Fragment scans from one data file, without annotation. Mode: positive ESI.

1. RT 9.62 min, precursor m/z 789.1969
86.0965:2 184.0734:100 185.0769:4

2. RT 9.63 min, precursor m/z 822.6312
184.0735:100 403.3695:3 416.5077:3 595.6121:3 681.5751:13 712.3585:3 822.6348:3

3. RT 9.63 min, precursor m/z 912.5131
228.9874:6 496.9440:7 779.4239:7 814.5361:100

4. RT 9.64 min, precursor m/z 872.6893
101.9207:3 103.8869:3 184.0733:100 239.8865:4 308.1717:3 449.0262:4 687.6141:5 814.6345:7 841.5089:4

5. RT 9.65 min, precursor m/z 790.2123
86.0964:2 184.0734:100 185.0769:16 186.0780:2

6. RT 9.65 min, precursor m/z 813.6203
184.0734:100 185.0768:3

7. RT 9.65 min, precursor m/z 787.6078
184.0734:100

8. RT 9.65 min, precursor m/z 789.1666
184.0734:100 185.0769:5

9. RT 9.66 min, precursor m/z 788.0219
184.0735:100

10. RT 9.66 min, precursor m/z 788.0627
86.0965:2 184.0735:100

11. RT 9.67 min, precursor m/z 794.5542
107.0014:8 118.1075:7 120.9664:42 132.1383:72 161.0042:9 164.0083:52 184.0733:16 187.0810:9 218.2756:10 587.9048:11 602.1505:9 631.5549:16 652.5341:13 653.5386:100 751.5114:17 794.5629:19

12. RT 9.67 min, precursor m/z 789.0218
184.0734:100 185.0768:3

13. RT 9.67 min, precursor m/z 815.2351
86.0964:2 184.0734:100 185.0769:5

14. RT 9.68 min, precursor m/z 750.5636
88.1122:100 164.0080:2 707.4924:3

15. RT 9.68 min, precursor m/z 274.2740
155.3128:1 180.6792:1 274.2741:100

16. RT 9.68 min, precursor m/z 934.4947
146.9816:6 205.1813:4 238.1647:5 777.5436:7 814.5336:100 836.6140:11

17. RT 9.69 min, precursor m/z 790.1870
86.0965:2 184.0735:100 185.0770:15 186.0781:2

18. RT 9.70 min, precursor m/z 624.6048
54.8136:2 56.7004:2 59.0608:100 62.8827:2 85.5572:3 91.3671:12 93.7861:2 194.3349:2 270.3447:3 354.5229:2 366.8838:3 604.3297:3

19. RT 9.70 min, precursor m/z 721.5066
59.0607:100 183.1227:5 184.0742:5 193.8135:5 305.2495:5 336.8239:4 580.5330:16

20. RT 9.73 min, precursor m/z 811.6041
86.0965:4 146.9820:3 184.0735:100 628.5351:3

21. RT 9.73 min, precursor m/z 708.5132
156.9611:21 186.0681:19 189.9379:19 291.2355:20 443.2058:21 495.2655:71 551.3312:89 607.3823:94 663.4549:100

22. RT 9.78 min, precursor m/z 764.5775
86.0780:4 102.1278:100 184.0740:24 232.2429:5 236.2375:33 264.2691:18 524.7424:5 524.8157:7 584.5789:7 682.5084:5 698.6255:6 725.0522:5

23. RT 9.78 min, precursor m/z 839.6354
184.0735:100 185.0762:6

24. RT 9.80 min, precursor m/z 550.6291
214.8911:1 550.6290:100

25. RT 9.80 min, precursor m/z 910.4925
70.9778:3 114.8914:3 297.0861:3 614.9319:4 671.0596:4 790.5327:100

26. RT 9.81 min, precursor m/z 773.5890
81.0698:3 83.0854:2 86.0964:2 95.0857:4 97.1011:3 184.0735:100 185.0773:10 631.5663:6 632.5698:57

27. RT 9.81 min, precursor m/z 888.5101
247.7882:2 351.8643:2 506.2564:2 790.5328:100

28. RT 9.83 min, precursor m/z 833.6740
58.0014:5 88.1122:36 195.0795:6 592.9504:7 605.5505:100 763.8544:8

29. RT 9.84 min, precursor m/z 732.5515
89.0599:20 165.0766:5 182.8276:5 184.0732:100

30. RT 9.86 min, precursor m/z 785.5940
184.0735:100 644.5698:4

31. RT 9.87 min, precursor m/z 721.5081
51.9367:5 59.0607:100 92.9187:5 211.9970:6 220.0312:6 341.1805:6 403.9801:6

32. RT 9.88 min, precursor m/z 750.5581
88.1121:100 184.0733:16 609.5555:3

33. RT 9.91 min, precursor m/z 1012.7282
151.8693:4 401.2464:4 473.4348:4 755.4411:5 767.9326:4 1012.7230:100

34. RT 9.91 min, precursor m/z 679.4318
53.0039:3 102.8738:4 175.9924:6 455.1860:7 511.2424:100

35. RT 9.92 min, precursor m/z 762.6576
184.0735:100 185.0771:12 247.9910:2

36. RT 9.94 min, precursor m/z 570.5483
57.0702:7 71.0857:8 81.0699:7 85.1013:6 89.0597:7 90.0711:6 95.0856:11 109.1014:11 121.1010:6 225.2214:6 570.5475:100

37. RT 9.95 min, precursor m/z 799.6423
86.0965:2 184.0735:100 185.0770:3

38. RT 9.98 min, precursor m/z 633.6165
58.4571:88 63.1875:82 75.4762:82 119.3533:94 119.8860:97 145.2301:100 211.6081:88

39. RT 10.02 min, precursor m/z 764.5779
102.1279:100 174.8004:5 184.0742:4 262.2531:20 513.9241:4 538.7139:5 596.0084:6 677.7296:5

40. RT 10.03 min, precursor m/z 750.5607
88.1122:100 184.0737:10 185.0771:3 539.0990:2

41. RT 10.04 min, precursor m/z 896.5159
130.0932:2 167.9789:3 235.1392:2 330.1081:2 379.9523:2 605.2610:2 798.5385:100 810.6571:3

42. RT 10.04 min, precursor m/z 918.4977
70.9347:4 160.1451:3 167.9809:4 184.0738:7 510.3876:4 541.5994:5 798.5403:100

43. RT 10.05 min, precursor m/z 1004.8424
177.9035:27 178.9455:24 307.3005:41 363.2887:36 529.0079:29 642.5588:100 660.8463:31 748.6483:26 786.8145:29 875.3991:29

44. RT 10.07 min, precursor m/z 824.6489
59.1776:4 59.7699:4 71.5648:4 88.7675:5 91.3751:17 184.0735:100 371.7006:5

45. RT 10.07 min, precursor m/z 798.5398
184.0735:100 657.5829:21 798.5310:14

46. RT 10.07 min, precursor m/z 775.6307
120.9663:7 164.0086:10 184.0736:100 185.0770:19 186.0785:9 634.5734:4 635.5330:7 733.5161:17 775.6412:2

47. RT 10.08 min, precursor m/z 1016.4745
88.8907:5 218.7773:6 372.3757:6 406.9770:5 798.5347:100 918.4879:38

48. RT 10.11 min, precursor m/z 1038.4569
74.9114:11 97.9307:8 798.5342:100 901.8235:13 959.9805:15

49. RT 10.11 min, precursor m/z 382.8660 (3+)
142.9484:9 164.9301:61 244.8965:7 262.9067:18 266.8782:44 284.8888:100 364.8552:7

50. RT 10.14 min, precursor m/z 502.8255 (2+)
88.1121:32 130.6267:2 142.8383:2 164.9300:26 264.2689:3 266.8784:17 284.8888:53 306.8707:11 368.8269:24 386.8369:100 404.8481:71 451.1301:2 512.5319:2

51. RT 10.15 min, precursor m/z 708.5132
73.0197:14 82.0027:15 111.0982:15 159.9693:20 246.1635:16 297.1492:16 495.2683:20 509.7703:20 551.3256:100 607.3889:95 663.4559:52

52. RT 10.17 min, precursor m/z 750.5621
88.1122:100 184.0735:37 185.0764:9

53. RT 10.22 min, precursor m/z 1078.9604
90.9147:3 264.2689:5 282.2790:19 300.2901:14 333.1447:4 630.6083:5 648.6299:100 666.6370:24 1058.9065:4

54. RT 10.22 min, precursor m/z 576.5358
53.0691:55 54.0233:60 82.0568:73 364.8038:100

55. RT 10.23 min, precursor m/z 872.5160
118.1152:4 144.0598:4 624.1596:4 724.8873:4 774.4149:5 774.5395:100 844.2715:4

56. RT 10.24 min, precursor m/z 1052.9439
103.1309:3 112.0154:4 225.0202:4 264.2698:17 282.2789:14 300.2890:9 318.3036:5 334.8333:4 467.9658:4 604.6045:7 622.6123:100 623.6157:4 640.6227:29 750.0806:5

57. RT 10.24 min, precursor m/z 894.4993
79.6495:5 91.3750:6 146.7218:5 184.0735:41 398.0641:6 774.5392:100

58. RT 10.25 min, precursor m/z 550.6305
107.0490:5 149.0599:5 150.0634:11 167.0711:4 168.0746:3 194.8931:3 210.1824:3 219.9932:3 302.8998:3 348.1198:3 457.1471:3 529.8618:3 550.6288:100

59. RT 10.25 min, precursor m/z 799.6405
71.0857:3 81.0698:5 85.1012:3 95.0855:5 109.1013:3 184.0733:56 185.0767:3 657.5823:9 658.5851:100 659.5824:3

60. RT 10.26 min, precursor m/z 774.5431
184.0735:100

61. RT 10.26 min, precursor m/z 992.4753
112.8727:6 122.0221:6 313.8623:7 409.3942:8 541.6075:7 774.5409:100 894.4897:33 980.3922:7

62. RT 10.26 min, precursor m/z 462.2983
51.6927:12 51.7910:13 57.8778:12 63.4334:11 82.6829:16 91.3742:100 106.1068:15 107.6176:15 107.6714:13 111.9173:17 128.6543:13 189.3536:14 218.1071:14

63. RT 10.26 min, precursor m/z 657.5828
77.8951:15 85.1013:28 141.0166:17 228.2857:17 615.5137:19 657.5786:100

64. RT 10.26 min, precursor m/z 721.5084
56.8895:7 59.0608:100 87.9119:11 202.1328:9 203.0300:9 505.8027:11

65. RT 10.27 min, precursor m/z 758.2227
73.0470:14 149.0449:19 167.0552:17 184.0737:23 221.0851:16 225.0428:12 239.0949:29 281.0522:21 299.0618:100 339.2893:9 341.0160:11 355.0695:32 359.0283:55 367.3198:12 368.3239:16 415.0366:39 429.0881:28 503.1075:14

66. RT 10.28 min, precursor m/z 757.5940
73.0471:15 149.0451:18 167.0557:13 221.0852:8 225.0432:17 239.0955:18 281.0513:22 299.0619:100 339.2892:20 340.2926:14 344.9769:6 355.0700:35 359.0279:44 367.3210:16 368.3236:18 390.2774:6 415.0384:25 429.0893:23

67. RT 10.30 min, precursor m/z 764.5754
63.9469:4 102.1279:100 111.8724:4 119.9772:4 173.1576:5 184.0739:9 207.0290:5 252.8303:5 539.9263:5

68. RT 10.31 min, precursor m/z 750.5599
88.1122:100

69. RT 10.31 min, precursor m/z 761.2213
184.0734:100 185.0765:6 299.0610:9 300.0637:2 301.0605:3 619.5626:2 620.5679:2

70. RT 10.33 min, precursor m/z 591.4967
52.0225:4 184.2110:4 539.8577:4 591.4958:100

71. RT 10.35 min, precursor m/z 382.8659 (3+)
142.9481:8 164.9301:64 244.8964:7 262.9073:16 266.8783:42 284.8889:100 346.8433:4 364.8543:4 382.8637:3

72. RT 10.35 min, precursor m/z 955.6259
86.0969:8 125.8941:7 134.0347:9 245.9220:8 427.8941:8 440.0988:9 497.1880:9 549.0515:8 652.5980:48 776.5920:100 835.6658:65

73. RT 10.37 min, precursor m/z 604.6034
69.0702:6 97.1011:8 109.1013:8 176.9708:6 208.1378:6 208.8812:6 264.2681:42 364.3580:11 466.5656:7 551.5942:7 586.5930:100 604.6085:58

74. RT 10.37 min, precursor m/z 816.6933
86.0965:2 184.0734:100 185.0768:11 186.0781:7

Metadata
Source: Homo sapiens
Mass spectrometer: Thermo Q Exactive Orbitrap
Preparation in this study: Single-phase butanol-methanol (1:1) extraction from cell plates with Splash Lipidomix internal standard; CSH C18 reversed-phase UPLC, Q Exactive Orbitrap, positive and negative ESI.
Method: positive polarity, reversed-phase C18
Material: LNCaP AI cells
Extract: butanol-methanol (1:1)
Strain: LNCaP AI
Sample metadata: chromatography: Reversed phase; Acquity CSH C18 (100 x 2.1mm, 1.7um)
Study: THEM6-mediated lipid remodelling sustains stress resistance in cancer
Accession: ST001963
